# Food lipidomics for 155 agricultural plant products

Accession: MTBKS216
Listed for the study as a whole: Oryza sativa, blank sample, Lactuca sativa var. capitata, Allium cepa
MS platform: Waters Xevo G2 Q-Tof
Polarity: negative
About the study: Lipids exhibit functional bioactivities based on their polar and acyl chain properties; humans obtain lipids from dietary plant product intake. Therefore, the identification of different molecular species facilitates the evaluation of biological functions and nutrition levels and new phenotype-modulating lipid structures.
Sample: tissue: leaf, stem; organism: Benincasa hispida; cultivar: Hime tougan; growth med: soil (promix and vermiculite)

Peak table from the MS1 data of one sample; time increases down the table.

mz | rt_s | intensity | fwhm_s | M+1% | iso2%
781.623 | 294 | 2.0e2 | 2 | - | -
969.527 | 295 | 7.3e2 | 7 | - | -
671.468 | 295 | 6.6e2 | 3 | - | -
1003.519 | 295 | 2.4e2 | 4 | - | -
777.628 | 295 | 7.6e2 | 4 | - | -
999.526 | 295 | 7.4e2 | 4 | - | -
195.811 | 295 | 6.4e2 | 5 | - | -
800.546 | 295 | 4.8e2 | 3 | - | -
805.585 | 295 | 4.7e2 | 5 | - | -
451.352 | 295 | 3.2e2 | 5 | - | -
144.886 | 295 | 2.5e2 | 2 | - | -
195.814 | 295 | 7.3e2 | 5 | - | -
847.595 | 295 | 6.7e2 | 2 | - | -
1175.794 | 295 | 3.0e2 | 2 | - | -
912.680 | 295 | 2.8e2 | 2 | - | -
849.614 | 295 | 3.2e2 | 5 | - | -
900.612 | 295 | 2.2e2 | 3 | - | -
745.552 | 296 | 4.5e2 | 2 | - | -
1000.523 | 296 | 3.5e2 | 3 | - | -
822.574 | 296 | 6.3e2 | 4 | - | -
927.489 | 296 | 4.8e2 | 4 | - | -
925.483 | 296 | 4.5e2 | 4 | - | -
1004.541 | 296 | 3.3e2 | 2 | - | -
829.582 | 296 | 3.1e2 | 5 | - | -
855.596 | 296 | 2.8e2 | 3 | - | -
761.632 | 296 | 6.4e2 | 2 | 49 | -
954.513 | 296 | 6.2e2 | 5 | - | -
824.564 | 296 | 5.1e2 | 5 | - | -
1049.497 | 296 | 5.1e2 | 4 | - | -
465.429 | 296 | 4.8e2 | 3 | - | -
714.517 | 296 | 4.3e2 | 4 | - | -
925.497 | 296 | 3.9e2 | 2 | - | -
875.613 | 296 | 2.5e2 | 4 | - | -
844.641 | 297 | 6.2e2 | 3 | 59 | -
858.610 | 297 | 5.7e2 | 3 | - | -
299.202 | 297 | 4.4e2 | 3 | - | -
806.602 | 297 | 3.5e2 | 3 | - | -
849.598 | 297 | 5.5e2 | 5 | - | -
734.614 | 297 | 5.3e2 | 5 | 61 | -
926.505 | 297 | 3.8e2 | 4 | - | -
797.617 | 297 | 3.7e2 | 3 | - | -
698.644 | 297 | 3.1e2 | 3 | - | -
974.541 | 298 | 3.9e2 | 5 | - | -
805.569 | 298 | 2.8e2 | 3 | - | -
835.631 | 298 | 2.7e2 | 3 | 68 | -
1016.505 | 298 | 2.4e2 | 4 | - | -
798.603 | 298 | 1.9e2 | 2 | - | -
987.479 | 298 | 5.5e2 | 4 | - | -
1050.500 | 298 | 5.3e2 | 5 | 73 | -
860.635 | 298 | 5.1e2 | 6 | 72 | -
974.718 | 298 | 4.9e2 | 3 | 91 | -
1012.551 | 298 | 4.0e2 | 3 | 59 | -
882.535 | 298 | 2.8e2 | 4 | - | -
982.520 | 298 | 2.8e2 | 3 | - | -
949.530 | 298 | 2.8e2 | 3 | - | -
768.560 | 299 | 7.5e2 | 4 | - | -
1001.534 | 299 | 2.2e2 | 4 | - | -
144.884 | 299 | 2.2e2 | 3 | - | -
195.811 | 299 | 7.1e2 | 5 | - | -
744.639 | 299 | 6.7e2 | 5 | - | -
827.567 | 299 | 4.4e2 | 2 | - | -
199.805 | 299 | 4.0e2 | 2 | - | -
957.608 | 299 | 3.7e2 | 4 | 66 | -
824.570 | 299 | 5.2e2 | 3 | - | -
1015.506 | 299 | 4.6e2 | 2 | - | -
943.637 | 299 | 3.3e2 | 4 | - | -
796.645 | 299 | 2.5e2 | 3 | - | -
886.654 | 299 | 2.2e2 | 3 | - | -
674.558 | 299 | 2.1e2 | 2 | - | -
843.649 | 299 | 6.1e2 | 3 | - | -
925.501 | 299 | 4.5e2 | 1 | - | -
986.516 | 299 | 4.2e2 | 3 | - | -
820.559 | 299 | 3.6e2 | 3 | - | -
767.559 | 300 | 7.3e2 | 5 | - | -
800.551 | 300 | 4.2e2 | 4 | - | -
804.574 | 300 | 6.5e2 | 3 | - | -
814.551 | 300 | 6.1e2 | 2 | - | -
822.572 | 300 | 5.6e2 | 3 | 70 | -
1111.505 | 300 | 3.8e2 | 2 | - | -
950.677 | 300 | 3.6e2 | 4 | - | -
136.051 | 300 | 2.4e2 | 1 | - | -
1112.525 | 300 | 2.4e2 | 1 | - | -
857.612 | 301 | 3.6e2 | 4 | - | -
691.436 | 301 | 3.0e2 | 3 | - | -
299.208 | 301 | 2.9e2 | 2 | - | -
858.598 | 301 | 2.4e2 | 2 | - | -
996.711 | 301 | 5.9e2 | 5 | - | -
671.465 | 301 | 5.8e2 | 9 | - | -
219.849 | 301 | 4.4e2 | 3 | - | -
847.594 | 301 | 3.1e2 | 3 | - | -
782.576 | 301 | 3.0e2 | 1 | - | -
694.466 | 301 | 2.4e2 | 2 | - | -
956.514 | 301 | 2.2e2 | 1 | - | -
996.552 | 301 | 3.1e2 | 2 | - | -
989.489 | 301 | 2.7e2 | 2 | - | -
991.503 | 301 | 2.0e2 | 2 | - | -
144.881 | 301 | 2.7e2 | 4 | - | -
1066.514 | 301 | 2.2e2 | 2 | - | -
695.463 | 302 | 3.7e2 | 2 | - | -
871.603 | 302 | 2.9e2 | 2 | - | -
